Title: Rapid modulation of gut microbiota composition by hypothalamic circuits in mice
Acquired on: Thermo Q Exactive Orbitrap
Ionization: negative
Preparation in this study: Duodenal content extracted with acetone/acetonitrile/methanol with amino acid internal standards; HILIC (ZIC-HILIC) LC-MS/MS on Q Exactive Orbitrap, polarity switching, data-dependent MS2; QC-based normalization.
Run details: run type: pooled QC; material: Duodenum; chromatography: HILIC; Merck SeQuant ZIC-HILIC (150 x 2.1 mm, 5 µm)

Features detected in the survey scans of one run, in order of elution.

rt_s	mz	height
659	191.9955	4.1e5
659	271.0037	2.5e5
659	68.9939	4.0e4
662	91.0281	4.1e5
662	68.9958	3.9e5
662	91.9908	1.3e5
662	144.9245	1.2e5
666	130.0521	7.7e5
666	475.1302	4.6e5
666	218.9643	3.6e5
666	455.1010	1.9e5
666	162.9835	8.4e4
666	100.9346	7.3e4
669	345.1779	8.4e5
669	140.9873	8.3e5
669	105.0205	8.3e5
669	128.9342	6.1e5
669	375.1885	4.5e5
669	173.0100	4.1e5
669	187.9426	4.1e5
669	500.2467	4.0e5
669	175.0257	4.0e5
669	232.9315	3.7e5
669	154.9997	3.2e5
669	71.0139	3.0e5
669	149.0466	3.0e5
669	386.2042	2.7e5
669	172.9587	2.3e5
669	302.0466	2.3e5
669	203.9372	2.0e5
669	433.1939	2.0e5
669	144.9929	1.9e5
669	332.1461	1.7e5
669	514.2834	1.7e5
669	229.9374	1.6e5
669	83.0256	1.6e5
669	165.0414	1.6e5
669	432.2100	1.5e5
669	72.9932	1.2e5
669	372.1890	1.1e5
669	66.0097	1.1e5
669	169.0516	1.1e5
669	191.0203	1.0e5
669	130.9312	1.0e5
669	233.9303	1.0e5
669	294.0288	9.4e4
669	286.1406	9.2e4
669	177.0414	8.9e4
669	402.1998	8.8e4
669	91.0189	8.2e4
669	90.9857	7.4e4
669	249.9421	6.8e4
669	194.0134	6.7e4
669	116.0367	6.7e4
669	186.9346	6.4e4
669	144.0678	6.0e4
669	226.0653	5.3e4
669	245.9472	5.2e4
669	84.0097	5.0e4
669	205.0359	4.4e4
672	302.1356	7.2e5
672	133.0101	4.9e5
672	320.0921	4.3e5
672	90.9806	3.4e5
672	196.0291	2.3e5
672	416.2151	1.8e5
672	260.1249	1.8e5
672	686.1442	1.6e5
672	133.0234	9.3e4
672	132.9740	8.5e4
672	390.8703	8.4e4
672	96.0100	7.1e4
672	137.1056	5.0e4
675	214.0241	4.0e5
675	182.9967	8.6e4
675	220.9623	4.4e4
675	118.0061	4.0e4
678	112.0530	6.9e5
678	89.0444	6.4e5
678	166.0398	5.1e5
678	346.1619	1.6e5
678	138.0208	6.0e4
682	156.9918	6.0e5
682	173.0940	1.8e5
682	317.0101	1.3e5
685	221.0606	7.9e5
685	245.9842	6.2e5
685	187.1096	4.3e5
685	178.9736	3.7e5
685	86.0001	3.4e5
685	361.1731	2.8e5
685	182.9977	2.2e5
685	230.1148	1.8e5
685	178.9781	1.5e5
685	273.0199	1.4e5
685	460.2046	9.3e4
685	94.9726	9.2e4
685	94.0121	6.8e4
685	117.0571	6.5e4
685	146.9398	5.4e4
685	126.9062	4.8e4
688	135.9720	1.0e5
694	91.0283	2.6e5
694	246.9600	1.5e5
694	264.9342	5.7e4
698	792.8622	8.2e5
698	102.9578	7.0e5
698	690.8805	5.3e5
698	330.9635	3.1e5
698	104.9551	2.9e5
698	522.9140	2.4e5
698	398.9512	2.1e5
698	306.9190	2.1e5
698	534.9249	2.0e5
698	84.9912	2.0e5
698	170.9453	1.9e5
698	62.2413	1.7e5
698	262.9759	1.6e5
698	79.2388	1.0e5
698	240.9292	9.9e4
698	725.3754	9.7e4
698	442.8940	9.0e4
698	268.9416	6.7e4
701	346.0559	6.9e5
701	112.9923	6.5e5
701	414.0435	4.1e5
701	113.0186	3.6e5
701	112.9804	3.5e5
701	860.8509	3.5e5
701	157.0128	3.4e5
701	758.8693	3.2e5
701	127.0025	2.6e5
701	238.9320	2.4e5
701	466.9385	2.3e5
701	482.0302	2.1e5
701	180.9851	1.4e5
701	194.9893	1.2e5
701	265.9503	8.0e4
704	455.1016	5.9e5
704	523.0888	3.1e5
704	341.1095	2.1e5
704	308.9161	6.4e4
704	290.9708	6.2e4
707	261.0225	7.9e4
707	222.9842	7.2e4
707	201.0024	5.8e4
707	154.0587	4.8e4
707	258.9155	4.1e4
710	323.0287	9.2e5
710	417.0115	8.8e5
710	90.9812	4.2e5
710	391.0159	3.2e5
710	127.0526	3.0e5
714	137.0369	4.8e4
717	129.9769	5.9e5
720	240.0104	2.9e5
720	164.0398	2.5e5
720	267.0207	2.1e5
720	307.9976	1.1e5
720	173.0941	7.3e4
720	331.1623	6.9e4
720	180.0675	3.2e4
723	108.0436	7.7e5
723	113.0370	6.9e5
723	193.0360	3.9e5
723	234.0556	3.7e5
723	217.0834	2.9e5
723	114.0209	2.8e5
723	201.0888	2.7e5
723	238.9943	1.7e5
723	74.0249	1.6e5
723	154.9996	1.0e5
723	274.1040	5.4e4
723	255.0099	5.2e4
723	158.0831	3.3e4
727	131.0363	4.0e5
727	188.9825	2.8e5
727	71.0139	2.6e5
727	287.0494	1.3e5
727	345.1782	1.1e5
727	185.0230	8.8e4
727	308.0987	5.7e4
727	175.0032	4.2e4
727	183.0052	3.8e4
730	207.0450	4.8e5
730	200.0184	3.8e5
730	505.2254	2.7e5
730	222.0000	2.5e5
730	217.0081	1.4e5
730	254.0153	1.1e5
730	226.9968	1.1e5
730	169.0516	9.4e4
730	229.0038	9.2e4
730	432.2104	7.0e4
730	289.9868	7.0e4
730	302.1359	6.5e4
730	96.0100	6.5e4
730	126.9063	6.0e4
730	159.0674	5.1e4
730	306.9811	5.1e4
